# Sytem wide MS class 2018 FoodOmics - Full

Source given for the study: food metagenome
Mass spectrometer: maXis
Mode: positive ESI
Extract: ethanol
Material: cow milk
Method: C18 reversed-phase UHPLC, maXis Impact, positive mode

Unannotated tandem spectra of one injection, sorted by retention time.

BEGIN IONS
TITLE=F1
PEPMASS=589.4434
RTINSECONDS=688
589.4416 100
587.4679 21
587.5513 20
586.4555 15
285.2051 8
451.3741 7
325.2381 5
479.4045 5
459.3427 4
307.1878 4
END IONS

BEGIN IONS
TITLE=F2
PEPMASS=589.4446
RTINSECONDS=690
589.4440 100
587.5460 14
479.4089 9
501.3933 8
285.2062 7
480.4151 6
409.3353 6
395.3113 4
587.4639 4
299.2211 3
END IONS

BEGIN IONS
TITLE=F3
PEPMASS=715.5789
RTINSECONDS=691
713.5341 100
319.2250 16
647.4800 14
587.4584 9
589.4470 8
173.0765 8
563.4277 7
445.2980 6
625.4855 6
279.1659 6
END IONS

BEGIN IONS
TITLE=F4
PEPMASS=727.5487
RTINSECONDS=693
727.5502 100
725.5347 75
317.2073 13
319.2252 6
637.4823 6
443.2797 6
685.4326 6
445.2907 5
409.3333 3
589.4392 3
END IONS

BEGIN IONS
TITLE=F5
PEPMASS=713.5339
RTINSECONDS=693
713.5337 100
710.5123 19
319.2269 11
711.5212 9
305.2080 9
317.1982 6
625.4703 6
627.5048 5
549.4540 5
409.3365 5
END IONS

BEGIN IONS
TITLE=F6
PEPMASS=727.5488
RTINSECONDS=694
727.5491 100
725.5314 51
317.2052 12
589.4442 4
611.4595 4
637.4844 3
319.2260 3
445.2845 3
293.2119 3
639.4918 3
END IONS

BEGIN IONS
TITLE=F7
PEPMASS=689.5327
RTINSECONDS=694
687.5204 100
689.5320 93
319.2244 9
687.4482 8
599.4630 6
686.4314 6
335.2565 5
293.2110 4
369.3006 4
397.3282 4
END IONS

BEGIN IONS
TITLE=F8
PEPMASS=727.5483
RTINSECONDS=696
727.5472 100
725.5328 22
447.3068 7
577.4445 6
611.4653 5
293.2078 5
321.2378 4
639.4976 3
317.2076 3
409.3278 2
END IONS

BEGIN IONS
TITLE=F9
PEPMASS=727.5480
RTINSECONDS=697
727.5485 100
725.5328 14
577.4460 10
321.2403 7
639.4942 7
447.3084 5
578.4412 3
293.2083 3
640.5083 3
319.2249 2
END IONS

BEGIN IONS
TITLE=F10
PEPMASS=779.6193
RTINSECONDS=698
779.6185 100
101.0714 24
264.2733 13
715.5812 11
158.9631 9
577.4406 8
124.0830 8
END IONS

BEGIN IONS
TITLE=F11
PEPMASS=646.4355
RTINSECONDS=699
577.4447 100
578.4464 41
439.3781 10
461.3607 9
349.2356 7
383.3144 6
579.4473 5
327.2573 5
440.3859 4
355.2871 3
END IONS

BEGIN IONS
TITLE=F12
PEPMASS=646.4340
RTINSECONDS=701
577.4431 100
578.4474 48
579.4510 13
439.3786 11
299.2182 10
383.3172 10
461.3621 7
95.0851 6
489.3922 6
411.3422 5
END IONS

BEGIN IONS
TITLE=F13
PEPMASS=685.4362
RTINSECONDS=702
685.4361 100
END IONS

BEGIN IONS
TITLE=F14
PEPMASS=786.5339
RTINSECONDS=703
124.0868 100
125.0830 25
607.3915 14
123.0918 13
663.4552 11
551.3286 11
664.4548 7
608.3953 7
495.2707 6
264.2679 5
END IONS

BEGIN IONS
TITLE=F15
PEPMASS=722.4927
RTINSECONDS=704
685.4360 100
551.3282 39
607.3920 37
495.2658 33
686.4399 27
663.4551 26
552.3319 17
608.3942 17
664.4578 12
496.2697 10
END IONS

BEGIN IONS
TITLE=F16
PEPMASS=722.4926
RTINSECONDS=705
685.4361 100
551.3287 37
607.3914 32
495.2661 31
686.4396 26
663.4572 25
608.3938 18
552.3340 15
496.2704 9
664.4562 9
END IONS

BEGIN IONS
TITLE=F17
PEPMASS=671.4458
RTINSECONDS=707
603.4610 100
604.4636 46
293.2078 24
587.4626 14
493.4256 9
605.4714 9
409.3363 7
294.2170 6
515.4030 6
419.2727 6
END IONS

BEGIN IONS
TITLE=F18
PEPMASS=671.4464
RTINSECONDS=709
603.4585 100
604.4637 40
605.4656 11
587.4673 11
299.2233 8
293.2098 7
521.4516 6
321.2364 6
369.2943 5
493.4235 5
END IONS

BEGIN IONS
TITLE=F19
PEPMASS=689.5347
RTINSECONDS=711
689.5339 100
686.4417 17
321.2404 12
601.4814 10
293.2083 6
687.4433 6
629.4771 4
630.4781 4
602.4791 3
603.4971 3
END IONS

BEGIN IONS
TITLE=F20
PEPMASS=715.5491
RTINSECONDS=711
715.5482 100
649.5049 10
319.2221 6
713.5331 5
655.4924 5
433.2950 5
627.5068 3
599.4561 3
599.4891 3
293.2115 3
END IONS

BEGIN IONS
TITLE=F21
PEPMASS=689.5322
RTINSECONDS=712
689.5324 100
686.4402 15
601.4795 9
321.2400 8
293.2050 6
687.4420 5
447.3078 5
629.4744 4
279.1933 4
369.2957 3
END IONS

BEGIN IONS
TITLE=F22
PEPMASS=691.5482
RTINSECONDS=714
689.5333 100
691.5464 94
563.4633 7
601.4855 6
603.4936 6
447.3096 5
411.3463 5
279.1931 4
293.2099 4
369.3011 4
END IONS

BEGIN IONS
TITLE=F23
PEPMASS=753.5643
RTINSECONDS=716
753.5636 100
317.2094 15
319.2232 10
637.4869 9
473.3215 9
437.3658 8
173.9883 8
750.5985 7
471.3120 7
318.2108 7
END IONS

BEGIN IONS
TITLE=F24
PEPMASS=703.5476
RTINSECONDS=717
703.5490 100
701.5329 50
321.2382 10
383.3179 4
293.2087 4
531.3984 4
503.3723 3
475.3372 3
447.3091 3
291.1887 3
END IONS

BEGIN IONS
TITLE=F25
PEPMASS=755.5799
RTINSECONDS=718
755.5798 100
753.5623 63
317.2098 17
437.3614 11
471.3100 10
589.4756 10
639.4886 10
473.3225 10
319.2267 8
591.4597 6
END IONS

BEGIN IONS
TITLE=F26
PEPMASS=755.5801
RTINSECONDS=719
755.5824 100
753.5669 85
319.2222 12
317.2061 11
589.4796 11
437.3672 10
591.4609 8
640.4976 6
473.3257 6
590.4912 4
END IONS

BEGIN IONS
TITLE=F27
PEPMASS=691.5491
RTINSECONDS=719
691.5497 100
689.5354 95
293.2063 8
397.3305 6
603.4956 5
688.5322 4
321.2400 4
END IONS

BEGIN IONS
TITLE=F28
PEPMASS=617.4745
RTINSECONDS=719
617.4751 100
615.5791 29
615.4950 18
540.0083 13
313.2358 8
335.2183 8
479.4136 4
487.3801 4
475.9979 4
558.0191 4
END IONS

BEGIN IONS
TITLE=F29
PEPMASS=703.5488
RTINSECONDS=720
703.5497 100
701.5320 18
321.2401 11
587.4667 7
475.3396 6
293.2070 6
383.3181 3
322.2427 3
588.4658 2
447.3106 2
END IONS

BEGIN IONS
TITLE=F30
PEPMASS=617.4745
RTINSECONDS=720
617.4761 100
615.5839 38
615.4955 32
540.0089 18
477.9919 11
313.2323 8
479.4066 8
558.0228 7
415.9681 7
475.9988 6
END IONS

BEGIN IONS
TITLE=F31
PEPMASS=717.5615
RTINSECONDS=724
715.5508 100
717.5623 97
319.2253 10
649.5002 7
445.2901 5
489.3580 5
591.4691 4
321.2377 4
592.4592 3
627.4957 3
END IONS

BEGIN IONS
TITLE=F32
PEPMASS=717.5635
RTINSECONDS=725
717.5632 100
715.5494 72
319.2293 8
321.2398 8
320.2280 5
629.5241 4
714.5575 4
END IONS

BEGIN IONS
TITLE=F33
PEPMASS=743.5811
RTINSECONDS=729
743.5807 100
741.5573 47
461.3222 11
605.4739 10
335.2604 9
675.5144 7
577.4791 5
END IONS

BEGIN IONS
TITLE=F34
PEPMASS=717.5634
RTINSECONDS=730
717.5646 100
715.5473 50
335.2543 11
629.5096 6
714.5427 5
461.3146 5
630.5089 5
END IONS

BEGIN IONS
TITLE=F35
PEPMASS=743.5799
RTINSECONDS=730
743.5811 100
741.5643 36
605.4766 10
335.2586 9
655.5278 7
577.4860 6
411.3519 4
447.3429 4
409.3340 4
END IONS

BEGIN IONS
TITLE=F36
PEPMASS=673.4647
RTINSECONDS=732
605.4750 100
606.4781 43
603.4974 10
607.4815 10
411.3437 7
604.5024 7
355.2833 6
377.2676 5
467.4148 4
439.3796 4
END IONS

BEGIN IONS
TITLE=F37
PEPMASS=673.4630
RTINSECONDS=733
605.4760 100
606.4798 39
607.4790 8
433.3279 5
411.3444 4
383.3137 4
439.3748 4
377.2690 4
355.2812 3
670.5068 3
END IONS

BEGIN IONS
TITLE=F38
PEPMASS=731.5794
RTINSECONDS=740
731.5797 100
729.5653 92
319.2239 9
321.2387 9
641.5095 6
643.5266 6
447.3091 4
323.2574 4
409.3321 4
449.3215 3
END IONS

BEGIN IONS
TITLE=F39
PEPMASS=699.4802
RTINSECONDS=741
631.4907 100
632.4963 32
293.2086 17
633.5024 12
419.2775 6
493.4194 5
411.3453 5
447.3073 5
433.3236 5
327.2550 5
END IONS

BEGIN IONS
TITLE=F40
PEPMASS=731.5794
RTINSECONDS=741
729.5638 100
731.5797 86
319.2256 12
321.2405 8
445.2910 5
641.5182 5
411.3478 4
447.3091 3
437.3632 3
293.2085 3
END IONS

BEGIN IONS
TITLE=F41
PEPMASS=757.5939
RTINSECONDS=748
757.5941 100
755.5806 99
317.2134 15
319.2239 11
499.3456 4
473.3255 4
END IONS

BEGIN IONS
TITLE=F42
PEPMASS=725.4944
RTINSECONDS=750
657.5072 100
658.5109 36
547.4675 7
659.5115 7
407.3144 6
319.2249 6
685.4341 5
355.2825 4
591.4863 4
641.5016 4
END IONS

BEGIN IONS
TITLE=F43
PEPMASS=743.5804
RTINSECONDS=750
743.5797 100
319.2234 11
677.5422 7
741.5668 6
335.2573 6
320.2317 5
END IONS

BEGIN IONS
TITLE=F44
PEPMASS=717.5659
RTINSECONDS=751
717.5657 100
321.2369 24
629.5059 6
397.3293 5
715.5291 5
657.5090 5
END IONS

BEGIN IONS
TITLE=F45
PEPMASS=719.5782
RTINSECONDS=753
719.5818 100
717.5621 67
321.2413 10
397.3349 9
629.5145 8
449.3163 6
293.2063 6
END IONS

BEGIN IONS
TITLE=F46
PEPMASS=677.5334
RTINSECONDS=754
677.5314 100
523.4752 19
545.4564 16
421.2933 15
675.5150 12
524.4730 9
449.3263 7
155.0684 7
573.4825 6
327.2500 5
END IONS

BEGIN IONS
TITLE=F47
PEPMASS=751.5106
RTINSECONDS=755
683.5234 100
684.5265 45
685.5452 14
427.2793 8
617.5087 5
END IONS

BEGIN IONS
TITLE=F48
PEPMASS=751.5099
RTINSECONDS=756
683.5258 100
684.5269 50
685.5314 14
405.3016 6
596.4849 6
95.0892 5
END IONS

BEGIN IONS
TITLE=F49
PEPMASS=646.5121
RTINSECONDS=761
646.5106 100
643.5302 47
644.5361 34
341.2694 16
535.4691 16
507.4546 12
339.2884 10
377.2657 10
END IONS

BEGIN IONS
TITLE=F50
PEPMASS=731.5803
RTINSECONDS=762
731.5800 100
321.2389 14
729.5643 8
293.2084 7
475.3395 7
615.4953 6
411.3470 4
322.2460 3
476.3437 2
616.5014 2
END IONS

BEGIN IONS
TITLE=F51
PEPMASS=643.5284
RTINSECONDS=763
643.5344 100
341.2721 21
363.2496 12
536.4841 11
195.0973 10
419.3071 10
END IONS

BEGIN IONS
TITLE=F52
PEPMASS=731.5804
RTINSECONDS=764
731.5798 100
321.2405 10
293.2097 7
729.5616 7
411.3485 4
615.4940 4
475.3376 4
447.3064 3
559.4367 2
503.3710 2
END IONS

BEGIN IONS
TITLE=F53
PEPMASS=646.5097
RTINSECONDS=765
646.5104 100
643.5292 50
644.5286 16
369.2957 13
535.4772 10
341.2701 9
339.2893 7
342.2780 7
END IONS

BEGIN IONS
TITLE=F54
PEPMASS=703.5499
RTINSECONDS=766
703.5486 100
577.5210 18
599.5023 14
600.5005 8
701.5259 7
421.2862 7
578.5187 7
447.3145 5
619.4935 4
END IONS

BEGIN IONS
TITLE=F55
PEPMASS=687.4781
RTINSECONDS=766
619.4941 100
620.4965 39
617.5120 30
685.4329 22
618.5152 11
621.4969 7
369.3026 6
684.5200 5
685.5292 5
END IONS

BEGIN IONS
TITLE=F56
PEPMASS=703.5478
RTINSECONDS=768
703.5488 100
701.5332 11
577.5339 10
447.3053 9
599.5004 8
545.4485 7
127.0364 6
181.0829 5
END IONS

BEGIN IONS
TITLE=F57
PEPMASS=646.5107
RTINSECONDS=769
646.5112 100
535.4720 16
341.2712 11
643.5267 10
417.2989 9
355.2845 8
536.4760 7
431.3177 7
557.4542 7
369.2982 6
END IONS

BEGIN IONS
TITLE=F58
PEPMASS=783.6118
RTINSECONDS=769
783.6115 100
781.5947 12
645.5107 11
501.3576 8
646.5097 7
293.2066 6
619.4844 5
319.2204 4
321.2396 4
END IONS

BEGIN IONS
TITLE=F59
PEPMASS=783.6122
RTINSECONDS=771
783.6129 100
319.2207 6
619.4920 6
501.3574 6
645.5053 5
781.6038 5
639.4975 4
502.3507 3
317.2104 3
646.5137 3
END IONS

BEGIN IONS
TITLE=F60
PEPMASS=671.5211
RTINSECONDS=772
671.5245 100
605.5085 11
561.4962 8
369.2926 6
584.4697 5
562.4857 5
583.4660 5
407.3086 5
606.5171 4
END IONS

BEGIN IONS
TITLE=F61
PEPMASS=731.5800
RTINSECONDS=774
731.5800 100
321.2397 17
411.3483 8
475.3394 6
615.4989 5
322.2432 4
323.2564 4
447.3082 4
729.5603 3
293.2073 3
END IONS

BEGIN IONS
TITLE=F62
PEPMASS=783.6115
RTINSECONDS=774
783.6118 100
319.2245 12
501.3539 5
781.5894 5
321.2430 3
645.5027 3
639.4869 3
717.5674 3
633.5139 2
503.3757 2
END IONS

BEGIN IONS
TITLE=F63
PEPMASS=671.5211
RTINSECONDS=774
671.5234 100
605.5150 25
369.3013 14
561.4886 9
669.4307 7
606.5167 7
429.2942 6
391.2839 5
END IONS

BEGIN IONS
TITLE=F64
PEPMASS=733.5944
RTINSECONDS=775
731.5806 100
733.5943 78
321.2395 16
411.3435 6
447.3049 4
323.2562 4
322.2449 4
615.4969 4
643.5280 3
477.3542 3
END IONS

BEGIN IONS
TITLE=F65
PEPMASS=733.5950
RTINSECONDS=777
731.5794 100
733.5945 86
321.2391 16
447.3105 8
411.3478 7
643.5287 6
644.5298 4
323.2591 4
617.5080 3
433.3336 3
END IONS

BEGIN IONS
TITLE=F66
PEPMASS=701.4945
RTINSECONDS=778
633.5071 100
634.5118 39
631.5266 14
635.5133 13
698.5425 12
632.5313 7
411.3463 6
439.3727 5
433.3403 5
447.3075 4
END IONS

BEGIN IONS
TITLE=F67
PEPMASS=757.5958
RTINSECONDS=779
757.5973 100
319.2233 15
321.2390 4
439.3828 4
475.3431 4
501.3540 3
320.2280 3
437.3636 3
643.5322 3
477.3562 3
END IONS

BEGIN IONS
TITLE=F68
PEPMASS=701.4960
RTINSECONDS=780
633.5076 100
634.5107 47
631.5270 12
635.5149 10
461.3604 5
383.3112 4
411.3449 4
439.3771 4
698.5463 4
405.3006 3
END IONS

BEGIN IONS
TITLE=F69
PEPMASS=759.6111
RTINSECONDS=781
759.6115 100
757.5964 94
319.2238 12
477.3538 5
439.3772 4
321.2455 4
323.2546 4
643.5264 4
473.3241 3
641.5066 3
END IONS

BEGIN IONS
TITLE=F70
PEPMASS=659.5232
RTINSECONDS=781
659.5251 100
355.2871 8
465.3979 6
521.4553 6
493.4239 5
409.3317 5
356.2863 4
657.3768 4
515.4047 4
516.4192 4
END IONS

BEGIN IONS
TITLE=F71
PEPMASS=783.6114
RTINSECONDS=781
783.6133 100
633.5076 57
634.5082 30
319.2250 16
501.3524 12
781.5985 7
173.0774 6
639.5032 5
635.5132 4
659.5247 4
END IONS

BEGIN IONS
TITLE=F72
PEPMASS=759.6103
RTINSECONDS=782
759.6111 100
757.5955 87
319.2237 11
633.5061 7
321.2392 6
320.2287 4
184.0732 4
473.3218 3
501.3559 3
477.3523 3
END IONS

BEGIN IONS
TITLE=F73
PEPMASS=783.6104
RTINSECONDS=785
633.5057 100
783.6127 76
634.5095 36
173.0772 26
659.5225 26
319.2249 15
660.5217 13
723.5020 11
184.0763 9
635.5088 9
END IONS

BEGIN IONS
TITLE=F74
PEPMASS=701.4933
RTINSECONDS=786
633.5065 100
634.5099 37
635.5176 12
184.0726 5
383.3172 5
405.2971 5
377.2654 4
639.4553 4
439.3722 4
699.3704 3
END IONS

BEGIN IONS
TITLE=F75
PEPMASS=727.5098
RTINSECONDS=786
659.5219 100
660.5245 50
184.0724 14
661.5305 7
355.2846 7
377.2631 6
321.2381 5
END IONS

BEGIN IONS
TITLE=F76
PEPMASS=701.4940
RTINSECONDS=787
633.5058 100
634.5095 44
184.0717 17
515.4621 17
698.5297 14
639.4506 12
516.4669 7
635.5119 6
383.3134 5
638.4548 5
END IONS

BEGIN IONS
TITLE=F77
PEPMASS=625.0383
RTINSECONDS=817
622.0289 100
623.0311 18
540.0051 11
477.9890 4
558.0162 4
393.9707 2
475.9928 2
455.9870 2
END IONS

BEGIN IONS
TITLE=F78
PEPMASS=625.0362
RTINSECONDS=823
622.0287 100
623.0319 18
540.0060 12
477.9892 5
558.0168 4
475.9931 3
393.9713 3
455.9884 2
END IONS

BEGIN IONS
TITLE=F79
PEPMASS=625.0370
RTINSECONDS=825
622.0292 100
623.0324 18
540.0056 12
477.9888 5
558.0164 5
475.9936 3
393.9699 3
455.9867 2
END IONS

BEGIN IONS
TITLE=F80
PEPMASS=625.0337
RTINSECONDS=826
622.0288 100
623.0320 18
540.0059 13
477.9893 5
558.0163 4
475.9935 3
393.9705 3
455.9868 3
END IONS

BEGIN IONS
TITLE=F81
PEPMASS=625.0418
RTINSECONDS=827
622.0287 100
623.0321 18
540.0056 11
477.9889 4
558.0169 4
475.9933 3
455.9869 2
393.9694 2
END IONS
